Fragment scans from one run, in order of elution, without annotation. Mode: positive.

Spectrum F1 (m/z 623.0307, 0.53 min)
peak 623.0316 / 100
peak 558.0206 / 69
peak 541.0106 / 29
peak 540.0050 / 98
peak 477.9829 / 79
peak 475.9977 / 88
peak 457.9907 / 35
peak 456.9798 / 25
peak 455.9774 / 37
peak 443.1119 / 38
peak 413.9814 / 28
peak 393.9710 / 48
peak 331.9522 / 34
peak 329.9607 / 58
peak 269.9412 / 38
peak 250.9132 / 33
peak 221.1069 / 38
peak 212.9057 / 25
peak 143.0656 / 25

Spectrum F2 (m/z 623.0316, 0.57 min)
peak 623.0331 / 79
peak 559.0211 / 23
peak 558.0133 / 30
peak 541.0161 / 17
peak 540.0021 / 100
peak 478.9789 / 19
peak 477.9917 / 35
peak 475.9920 / 51
peak 455.9835 / 27
peak 414.9722 / 19
peak 413.9762 / 24
peak 393.9685 / 20
peak 349.9690 / 34
peak 333.9494 / 27
peak 331.9547 / 24
peak 329.9617 / 17
peak 311.9471 / 35
peak 289.9413 / 29
peak 221.1018 / 41
peak 203.0902 / 44
peak 185.0801 / 17
peak 143.0689 / 30

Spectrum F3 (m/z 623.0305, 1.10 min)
peak 623.0304 / 78
peak 541.0123 / 18
peak 540.0024 / 100
peak 477.9877 / 73
peak 476.0015 / 30
peak 457.9817 / 19
peak 455.9885 / 31
peak 415.9751 / 46
peak 413.9722 / 18
peak 393.9709 / 28
peak 371.9691 / 17
peak 353.9579 / 17
peak 351.9581 / 25
peak 331.9538 / 49
peak 289.9435 / 21
peak 274.9295 / 18
peak 267.9383 / 18
peak 247.9286 / 20
peak 221.0994 / 19
peak 212.9126 / 23
peak 207.9808 / 19
peak 127.0350 / 22

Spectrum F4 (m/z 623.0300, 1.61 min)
peak 623.0286 / 100
peak 559.0134 / 20
peak 558.0226 / 25
peak 540.0099 / 78
peak 478.9867 / 26
peak 477.9935 / 49
peak 475.9919 / 27
peak 457.9887 / 29
peak 455.9841 / 34
peak 415.9688 / 39
peak 413.9777 / 29
peak 395.9607 / 30
peak 393.9677 / 27
peak 353.9526 / 24
peak 351.9634 / 41
peak 336.9538 / 27
peak 331.9563 / 20
peak 311.9556 / 42
peak 290.9244 / 28
peak 289.9468 / 52
peak 287.9459 / 25
peak 248.9151 / 26

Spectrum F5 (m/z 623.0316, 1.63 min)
peak 623.0350 / 96
peak 558.0151 / 52
peak 540.0037 / 100
peak 477.9899 / 43
peak 476.9918 / 19
peak 475.9946 / 40
peak 457.9805 / 18
peak 455.9892 / 50
peak 415.9720 / 23
peak 413.9735 / 24
peak 393.9699 / 40
peak 373.9568 / 23
peak 371.9690 / 21
peak 351.9537 / 26
peak 331.9532 / 26
peak 311.9454 / 19
peak 289.9407 / 54
peak 287.9495 / 24
peak 206.9682 / 25
peak 204.9693 / 46
peak 185.9491 / 28
peak 168.0004 / 23

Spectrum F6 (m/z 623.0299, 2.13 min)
peak 623.0289 / 100
peak 559.0213 / 14
peak 558.0161 / 15
peak 540.0035 / 67
peak 496.0062 / 11
peak 478.9777 / 12
peak 477.9941 / 25
peak 475.9942 / 28
peak 415.9712 / 34
peak 413.9776 / 20
peak 411.9863 / 11
peak 393.9676 / 28
peak 354.9507 / 17
peak 352.9542 / 13
peak 331.9457 / 32
peak 329.9550 / 11
peak 266.9255 / 11
peak 247.9387 / 12

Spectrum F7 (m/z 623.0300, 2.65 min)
peak 623.0309 / 100
peak 558.0147 / 40
peak 540.0064 / 99
peak 477.9877 / 36
peak 475.9900 / 38
peak 455.9810 / 33
peak 415.9702 / 22
peak 413.9739 / 46
peak 393.9645 / 49
peak 353.9513 / 34
peak 351.9636 / 29
peak 333.9435 / 18
peak 332.9258 / 17
peak 331.9566 / 26
peak 329.9493 / 21
peak 311.9464 / 21
peak 310.9991 / 24
peak 309.9507 / 20
peak 290.0006 / 20
peak 254.9299 / 19
peak 204.9668 / 20

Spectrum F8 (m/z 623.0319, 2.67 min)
peak 623.0332 / 100
peak 558.0120 / 70
peak 541.0131 / 33
peak 540.0051 / 66
peak 477.9911 / 30
peak 475.9926 / 42
peak 457.9952 / 17
peak 455.9873 / 25
peak 415.9760 / 23
peak 413.9778 / 19
peak 371.9687 / 19
peak 351.9581 / 20
peak 349.9568 / 25
peak 289.9415 / 38
peak 267.9506 / 14
peak 204.9750 / 23
peak 125.9927 / 24

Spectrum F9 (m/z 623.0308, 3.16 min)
peak 623.0310 / 100
peak 559.0144 / 19
peak 558.0113 / 48
peak 541.0053 / 17
peak 540.0059 / 61
peak 477.9889 / 58
peak 475.9928 / 39
peak 455.9884 / 29
peak 415.9807 / 25
peak 413.9716 / 17
peak 411.9800 / 21
peak 393.9648 / 66
peak 333.9425 / 25
peak 331.9551 / 37
peak 309.9506 / 21
peak 289.9414 / 20
peak 287.9427 / 26
peak 250.9140 / 26
peak 247.9310 / 29

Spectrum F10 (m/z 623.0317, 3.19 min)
peak 623.0329 / 76
peak 540.0021 / 100
peak 477.9864 / 68
peak 476.0359 / 23
peak 475.9902 / 27
peak 455.9819 / 33
peak 415.9715 / 40
peak 413.9716 / 33
peak 393.9669 / 34
peak 373.9768 / 19
peak 333.9428 / 19
peak 331.9516 / 29
peak 289.9448 / 27
peak 269.9363 / 30
peak 243.9417 / 19
peak 186.0801 / 19

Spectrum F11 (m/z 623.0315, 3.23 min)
peak 623.0300 / 100
peak 559.0276 / 15
peak 558.0138 / 33
peak 540.0076 / 75
peak 494.0239 / 14
peak 477.9858 / 34
peak 475.9880 / 36
peak 455.9793 / 42
peak 415.9655 / 30
peak 413.9851 / 32
peak 393.9740 / 29
peak 391.9705 / 32
peak 351.9605 / 35
peak 332.9647 / 23
peak 332.9393 / 22
peak 331.9516 / 35
peak 290.9364 / 22
peak 287.9491 / 17
peak 248.9792 / 31
peak 245.9342 / 17
peak 203.9821 / 23

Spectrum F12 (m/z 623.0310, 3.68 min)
peak 623.0306 / 100
peak 558.0106 / 33
peak 541.0128 / 26
peak 540.0005 / 52
peak 477.9921 / 72
peak 455.9881 / 25
peak 415.9798 / 20
peak 413.9736 / 41
peak 395.9624 / 16
peak 393.9679 / 27
peak 349.9609 / 21
peak 331.9542 / 16
peak 329.9522 / 30
peak 311.9516 / 18
peak 287.9433 / 21
peak 269.9354 / 22
peak 186.9615 / 15

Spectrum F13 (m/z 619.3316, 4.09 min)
peak 540.0042 / 100
peak 477.9872 / 43
peak 475.9942 / 51
peak 433.9731 / 26
peak 415.9720 / 47
peak 393.9732 / 65
peak 331.9543 / 35

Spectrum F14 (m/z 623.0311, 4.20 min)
peak 623.0319 / 100
peak 558.0096 / 33
peak 540.0076 / 76
peak 477.9825 / 28
peak 475.9922 / 39
peak 455.9975 / 15
peak 415.9789 / 19
peak 413.9768 / 28
peak 393.9715 / 32
peak 352.9502 / 17
peak 351.9557 / 17
peak 349.9646 / 20
peak 331.9890 / 15
peak 331.9513 / 34
peak 291.9384 / 18
peak 290.0019 / 14
peak 287.9522 / 22
peak 267.9417 / 15
peak 185.9491 / 14

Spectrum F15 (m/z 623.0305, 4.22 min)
peak 623.0305 / 100
peak 602.0104 / 20
peak 558.0118 / 31
peak 540.0028 / 73
peak 477.9938 / 43
peak 475.9973 / 57
peak 457.9969 / 23
peak 455.9868 / 29
peak 415.9672 / 22
peak 413.9797 / 23
peak 411.9738 / 23
peak 393.9724 / 35
peak 351.9560 / 44
peak 331.9504 / 45
peak 329.9689 / 23
peak 289.9411 / 26
peak 269.9356 / 21
peak 268.9873 / 24
peak 267.9290 / 29
peak 248.9866 / 20
peak 246.9200 / 22
peak 125.9887 / 38

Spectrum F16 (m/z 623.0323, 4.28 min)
peak 623.0347 / 89
peak 621.3260 / 58
peak 590.3017 / 20
peak 589.2930 / 34
peak 558.0188 / 54
peak 540.0020 / 100
peak 477.9896 / 22
peak 476.0185 / 28
peak 475.9827 / 29
peak 464.2172 / 40
peak 455.9895 / 20
peak 413.9724 / 29
peak 405.2091 / 21
peak 393.9770 / 36
peak 373.1760 / 89
peak 351.9619 / 27
peak 349.9524 / 21
peak 331.9536 / 34
peak 299.1352 / 23
peak 247.9373 / 22
peak 245.9349 / 35
peak 204.9704 / 18

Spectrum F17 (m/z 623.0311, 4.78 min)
peak 623.0308 / 66
peak 558.0097 / 50
peak 541.0139 / 41
peak 540.0067 / 100
peak 477.9925 / 26
peak 475.9948 / 32
peak 457.9854 / 37
peak 456.9734 / 28
peak 455.9882 / 27
peak 415.9744 / 30
peak 413.9740 / 42
peak 411.9767 / 22
peak 391.9726 / 21
peak 331.9499 / 18
peak 290.9271 / 19
peak 289.9443 / 31
peak 243.1478 / 32
peak 221.1368 / 26
peak 210.1131 / 21
peak 177.1100 / 24
peak 146.0978 / 21
peak 133.0849 / 19

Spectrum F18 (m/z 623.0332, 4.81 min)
peak 623.0267 / 100
peak 558.0165 / 29
peak 541.0140 / 17
peak 540.0020 / 59
peak 477.9879 / 24
peak 476.0001 / 25
peak 455.9891 / 21
peak 415.9763 / 35
peak 413.9828 / 24
peak 393.9721 / 20
peak 352.9382 / 19
peak 351.9540 / 20
peak 337.2661 / 21
peak 331.9545 / 25
peak 291.9446 / 20
peak 290.9233 / 25
peak 274.9428 / 15
peak 232.1364 / 16
peak 177.1089 / 23
peak 155.0940 / 16
peak 146.0906 / 25
peak 133.0872 / 25

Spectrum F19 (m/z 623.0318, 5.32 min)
peak 623.0291 / 100
peak 558.0080 / 38
peak 540.0114 / 90
peak 477.9853 / 42
peak 475.9966 / 33
peak 455.9788 / 37
peak 413.9868 / 31
peak 394.9683 / 20
peak 393.9748 / 55
peak 351.9623 / 22
peak 331.9476 / 27
peak 329.9489 / 25
peak 311.9452 / 20
peak 289.9455 / 28
peak 287.9457 / 29
peak 274.9360 / 20
peak 247.9322 / 30
peak 212.9149 / 20
peak 185.9467 / 30
peak 170.9729 / 23

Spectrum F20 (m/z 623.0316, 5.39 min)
peak 623.0311 / 100
peak 621.4222 / 60
peak 540.0085 / 88
peak 477.9952 / 28
peak 475.9913 / 47
peak 393.9700 / 30
peak 373.9610 / 27
peak 289.9480 / 32
peak 274.9345 / 27
peak 246.9182 / 44

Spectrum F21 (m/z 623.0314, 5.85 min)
peak 623.0270 / 100
peak 558.0119 / 63
peak 540.0089 / 79
peak 478.9907 / 38
peak 477.9886 / 61
peak 475.9947 / 64
peak 458.0024 / 42
peak 455.9885 / 35
peak 393.9729 / 51
peak 351.9537 / 29
peak 310.2702 / 26
peak 290.9254 / 35
peak 289.9401 / 33
peak 246.9162 / 40
peak 204.9754 / 26

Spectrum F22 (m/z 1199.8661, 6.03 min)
peak 809.5829 / 6
peak 808.5775 / 14
peak 807.5750 / 47
peak 434.2952 / 4
peak 433.2917 / 14
peak 416.2856 / 22
peak 415.2827 / 100

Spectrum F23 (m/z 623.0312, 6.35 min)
peak 623.0283 / 78
peak 605.2842 / 26
peak 558.0142 / 65
peak 540.0068 / 100
peak 494.0029 / 32
peak 475.9947 / 24
peak 415.9693 / 20
peak 393.9738 / 35
peak 391.8118 / 26
peak 331.9527 / 21
peak 291.9547 / 20
peak 290.9266 / 26
peak 289.9425 / 23
peak 269.9390 / 21
peak 245.9349 / 26
peak 229.0428 / 30
peak 155.0128 / 20

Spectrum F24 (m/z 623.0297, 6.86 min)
peak 623.0349 / 100
peak 540.0093 / 44
peak 477.9839 / 25
peak 475.9927 / 19
peak 455.9957 / 21
peak 416.9611 / 17
peak 413.9744 / 18
peak 393.9666 / 28
peak 351.9606 / 20
peak 290.0059 / 20
peak 274.9267 / 27
peak 204.9690 / 25
peak 190.9736 / 27

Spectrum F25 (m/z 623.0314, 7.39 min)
peak 623.0353 / 100
peak 558.0167 / 19
peak 540.0095 / 33
peak 477.9996 / 36
peak 475.9917 / 39
peak 393.9690 / 48
peak 391.9748 / 18
peak 353.9554 / 21
peak 351.9650 / 27
peak 331.9472 / 28
peak 287.9492 / 21
peak 269.9352 / 29

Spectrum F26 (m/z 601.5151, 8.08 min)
peak 601.5159 / 10
peak 284.2678 / 23
peak 283.2630 / 100
peak 265.2518 / 23
peak 248.2459 / 7
peak 247.2432 / 14
peak 213.1898 / 4
peak 185.1622 / 4
peak 181.1540 / 6
peak 167.1440 / 6
peak 157.1237 / 4
peak 153.1253 / 6
peak 149.1326 / 6
peak 139.1140 / 6
peak 137.1288 / 8
peak 135.1188 / 4

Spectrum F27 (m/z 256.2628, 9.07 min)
peak 256.2623 / 100
peak 173.1366 / 4

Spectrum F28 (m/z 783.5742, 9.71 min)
peak 783.5695 / 7
peak 729.5485 / 4
peak 577.5175 / 4
peak 504.2861 / 4
peak 486.3204 / 4
peak 486.2616 / 5
peak 464.2851 / 4
peak 462.2699 / 4
peak 357.2781 / 6
peak 185.0775 / 13
peak 184.0724 / 100
peak 148.0018 / 5
peak 146.9800 / 5
peak 124.9987 / 8

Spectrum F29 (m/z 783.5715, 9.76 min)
peak 711.5311 / 6
peak 599.5042 / 5
peak 486.2606 / 15
peak 465.2882 / 6
peak 464.2860 / 9
peak 358.2838 / 8
peak 357.2776 / 9
peak 355.2630 / 19
peak 208.0660 / 6
peak 186.0742 / 8
peak 184.0728 / 100
peak 148.0013 / 13
peak 146.9818 / 12

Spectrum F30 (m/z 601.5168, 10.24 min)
peak 601.5170 / 100
peak 599.5041 / 4
peak 587.5146 / 3
peak 320.2646 / 4
peak 319.2646 / 3
peak 299.2946 / 5
peak 221.1503 / 3

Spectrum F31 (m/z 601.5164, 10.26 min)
peak 601.5154 / 100
peak 599.4982 / 11
peak 319.2596 / 3
peak 303.2312 / 5
peak 274.0897 / 3
peak 221.1532 / 3
peak 177.1665 / 5

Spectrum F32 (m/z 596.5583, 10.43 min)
peak 577.5739 / 5
peak 576.5730 / 11
peak 313.2766 / 6
peak 311.3115 / 6
peak 310.3063 / 11
peak 298.2805 / 31
peak 297.2788 / 100
peak 283.2563 / 6
peak 265.2520 / 15
peak 264.2662 / 7
peak 248.2474 / 9
peak 247.2408 / 14
peak 236.2319 / 7
peak 163.1464 / 5
peak 123.1148 / 6
peak 121.0967 / 7
peak 111.1195 / 5
peak 111.0815 / 8
peak 97.1021 / 10

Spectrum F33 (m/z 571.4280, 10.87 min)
peak 553.5109 / 9
peak 300.2921 / 5
peak 298.2819 / 32
peak 297.2788 / 100
peak 285.2809 / 6
peak 269.2527 / 6
peak 267.2715 / 6
peak 266.2549 / 8
peak 265.2512 / 12
peak 257.2489 / 10
peak 248.2472 / 6
peak 247.2403 / 20
peak 168.0341 / 10
peak 163.1510 / 5
peak 149.1297 / 5
peak 135.1175 / 8
peak 125.0953 / 8

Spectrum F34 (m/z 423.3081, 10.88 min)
peak 423.3091 / 100
peak 395.2305 / 13
peak 379.2175 / 6
peak 378.2123 / 7
peak 377.2186 / 7
peak 360.2068 / 6
peak 359.2083 / 7
peak 341.1962 / 13
peak 201.0085 / 5
peak 189.0062 / 9
peak 185.0128 / 8
peak 184.9878 / 9
peak 176.9851 / 8
peak 175.9901 / 6
peak 174.9914 / 10
peak 173.0114 / 5
peak 158.9961 / 5

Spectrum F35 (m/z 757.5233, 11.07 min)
peak 185.0768 / 3
peak 184.0739 / 100

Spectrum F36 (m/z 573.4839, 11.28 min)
peak 573.4833 / 59
peak 298.2815 / 14
peak 297.2791 / 100
peak 265.2514 / 62
peak 263.2360 / 18
peak 247.2410 / 27
peak 245.2250 / 13
peak 227.1973 / 10
peak 213.1861 / 7
peak 209.1919 / 7
peak 179.1422 / 7
peak 163.1491 / 9
peak 157.1197 / 7
peak 151.1113 / 8
peak 149.1318 / 9
peak 139.1090 / 11
peak 136.1189 / 7
peak 135.1186 / 8
peak 121.0990 / 7
peak 111.1129 / 9
peak 109.1038 / 7
peak 93.0679 / 11

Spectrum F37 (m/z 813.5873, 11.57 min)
peak 811.6068 / 33
peak 811.1136 / 7
peak 810.5988 / 13
peak 645.5309 / 7
peak 599.4976 / 8
peak 293.2536 / 8
peak 291.2151 / 6
peak 242.2740 / 9
peak 233.1687 / 7
peak 185.0759 / 9
peak 184.0726 / 100
peak 175.1342 / 9
peak 117.0898 / 9

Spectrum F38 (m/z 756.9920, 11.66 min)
peak 184.0732 / 100

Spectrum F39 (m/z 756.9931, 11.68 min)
peak 756.9997 / 4
peak 185.0768 / 3
peak 184.0732 / 100

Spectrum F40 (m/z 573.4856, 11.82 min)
peak 573.4856 / 51
peak 297.2777 / 100
peak 281.2459 / 10
peak 265.2519 / 70
peak 263.2367 / 27
peak 247.2426 / 35
peak 245.2254 / 14
peak 225.1860 / 11
peak 205.1949 / 6
peak 189.1662 / 7
peak 177.1659 / 6
peak 175.1466 / 6
peak 165.1610 / 16
peak 163.1444 / 6
peak 149.1308 / 8
peak 143.1044 / 9
peak 139.1145 / 7
peak 135.1155 / 16
peak 121.0993 / 10
peak 111.1182 / 7
peak 107.0882 / 7
peak 95.0832 / 6

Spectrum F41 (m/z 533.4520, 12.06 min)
peak 533.4550 / 100
peak 531.4313 / 12
peak 531.3802 / 12
peak 530.5214 / 14
peak 340.3529 / 14
peak 326.3382 / 19
peak 284.2944 / 31

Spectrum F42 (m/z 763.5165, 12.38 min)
peak 763.5156 / 11
peak 761.5861 / 20
peak 760.5834 / 18
peak 663.4574 / 4
peak 599.5012 / 5
peak 357.2852 / 4
peak 339.2893 / 3
peak 235.1679 / 5
peak 215.1573 / 4
peak 206.1387 / 4
peak 186.0790 / 6
peak 185.0757 / 14
peak 184.0727 / 87
peak 177.1252 / 3
peak 102.0780 / 8
peak 101.0709 / 100

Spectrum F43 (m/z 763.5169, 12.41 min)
peak 763.5143 / 11
peak 761.5880 / 8
peak 760.5831 / 8
peak 599.4946 / 3
peak 206.1380 / 4
peak 186.0739 / 3
peak 185.0742 / 6
peak 184.0725 / 71
peak 125.0006 / 6
peak 102.0752 / 6
peak 101.0710 / 100
peak 99.0931 / 4

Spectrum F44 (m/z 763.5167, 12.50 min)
peak 763.5212 / 10
peak 761.5925 / 14
peak 760.5810 / 23
peak 599.4934 / 12
peak 215.1622 / 3
peak 184.0727 / 100
peak 175.1279 / 5
peak 125.0007 / 8
peak 102.0758 / 4
peak 101.0706 / 30

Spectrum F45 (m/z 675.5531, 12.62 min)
peak 675.5520 / 100
peak 602.5196 / 11
peak 601.5193 / 8
peak 416.3170 / 12
peak 380.2854 / 7
peak 379.2812 / 33
peak 341.2820 / 6
peak 135.1152 / 14
peak 102.0747 / 5
peak 101.0718 / 13

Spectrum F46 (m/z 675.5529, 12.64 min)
peak 675.5532 / 100
peak 673.5228 / 5
peak 602.5093 / 13
peak 601.5176 / 10
peak 380.2843 / 10
peak 379.2812 / 27
peak 319.2601 / 7
peak 298.2878 / 6
peak 297.2877 / 4
peak 284.2654 / 4
peak 101.0691 / 14

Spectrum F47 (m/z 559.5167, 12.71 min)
peak 559.5163 / 100
peak 270.2783 / 2

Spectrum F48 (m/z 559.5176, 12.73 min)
peak 559.5167 / 100
peak 559.4347 / 3
peak 559.3784 / 7
peak 558.4351 / 3

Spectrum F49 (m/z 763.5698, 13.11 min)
peak 763.5702 / 100
peak 761.5875 / 7
peak 760.5843 / 13
peak 507.3203 / 2
peak 314.2811 / 4
peak 313.2722 / 5
peak 185.0752 / 5
peak 184.0725 / 28

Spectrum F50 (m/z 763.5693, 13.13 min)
peak 763.5676 / 100
peak 761.5960 / 7
peak 760.5826 / 9
peak 523.3192 / 3
peak 315.2763 / 2
peak 314.2801 / 5
peak 313.2727 / 4
peak 243.0814 / 3
peak 185.0780 / 4
peak 184.0730 / 52

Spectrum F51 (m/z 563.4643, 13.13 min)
peak 563.4634 / 100
peak 561.4846 / 31
peak 561.3212 / 15
peak 560.5327 / 6
peak 548.5372 / 19
peak 530.5301 / 8
peak 310.3081 / 22
peak 309.3244 / 9
peak 297.2747 / 6
peak 283.2754 / 6
peak 282.2765 / 18
peak 281.2912 / 8
peak 265.2544 / 13
peak 264.2319 / 5

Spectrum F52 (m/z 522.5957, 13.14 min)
peak 522.5969 / 100
peak 270.3129 / 9

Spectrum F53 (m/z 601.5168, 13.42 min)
peak 601.5168 / 100
peak 599.5024 / 15

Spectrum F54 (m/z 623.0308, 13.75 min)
peak 623.0289 / 77
peak 558.0239 / 32
peak 540.0071 / 100
peak 494.0144 / 38
peak 477.9903 / 33
peak 457.9776 / 25
peak 393.9735 / 56
peak 353.9481 / 47
peak 351.9545 / 37
peak 331.9558 / 32
peak 168.0030 / 38

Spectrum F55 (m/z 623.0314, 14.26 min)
peak 623.0324 / 53
peak 602.0258 / 13
peak 558.0184 / 36
peak 540.0058 / 100
peak 477.9883 / 31
peak 476.0013 / 26
peak 455.9955 / 29
peak 415.9723 / 23
peak 413.9724 / 11
peak 411.9845 / 12
peak 395.9660 / 14
peak 393.9680 / 35
peak 354.9418 / 10
peak 353.9583 / 14
peak 351.9586 / 24
peak 331.9572 / 23
peak 330.0046 / 11
peak 290.0106 / 16
peak 274.9307 / 11
peak 232.9229 / 12
peak 125.9949 / 15

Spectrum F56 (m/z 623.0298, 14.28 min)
peak 623.0327 / 74
peak 558.0140 / 76
peak 541.0096 / 23
peak 540.0051 / 100
peak 478.9978 / 20
peak 477.9848 / 44
peak 475.9908 / 36
peak 455.9860 / 47
peak 415.9685 / 29
peak 413.9768 / 35
peak 411.9800 / 22
peak 395.9713 / 21
peak 393.9686 / 59
peak 371.9663 / 36
peak 354.9464 / 18
peak 351.9670 / 33
peak 331.9569 / 41
peak 329.9574 / 22
peak 311.9423 / 22
peak 291.9380 / 22
peak 287.9503 / 28
peak 266.9262 / 27

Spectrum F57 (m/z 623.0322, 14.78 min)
peak 623.0317 / 100
peak 558.0170 / 25
peak 540.0024 / 60
peak 477.9877 / 43
peak 475.9988 / 36
peak 457.9914 / 11
peak 455.9850 / 36
peak 413.9753 / 24
peak 393.9702 / 39
peak 391.9716 / 14
peak 373.9758 / 18
peak 352.9448 / 13
peak 351.9644 / 18
peak 331.9482 / 20
peak 329.9611 / 14
peak 291.9359 / 14
peak 290.9270 / 13
peak 290.0039 / 13
peak 287.9449 / 17
peak 274.9326 / 12
peak 270.9830 / 17
peak 245.9309 / 11

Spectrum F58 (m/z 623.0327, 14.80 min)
peak 623.0316 / 100
peak 559.0250 / 28
peak 558.0174 / 57
peak 540.0076 / 73
peak 478.9978 / 29
peak 477.9904 / 42
peak 475.9941 / 51
peak 455.9870 / 70
peak 415.9718 / 44
peak 413.9778 / 36
peak 393.9757 / 57
peak 373.9627 / 21
peak 356.9529 / 17
peak 354.9435 / 23
peak 352.9452 / 41
peak 351.9661 / 47
peak 331.0004 / 20
peak 289.9473 / 27
peak 269.9409 / 44
peak 247.9285 / 18
peak 168.0023 / 18
peak 125.9944 / 23

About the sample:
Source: Homo sapiens
Acquired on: maXis
Study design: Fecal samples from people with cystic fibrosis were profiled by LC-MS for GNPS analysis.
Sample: material: feces; clinical group: cystic fibrosis
Study: CF Fecal study
Repository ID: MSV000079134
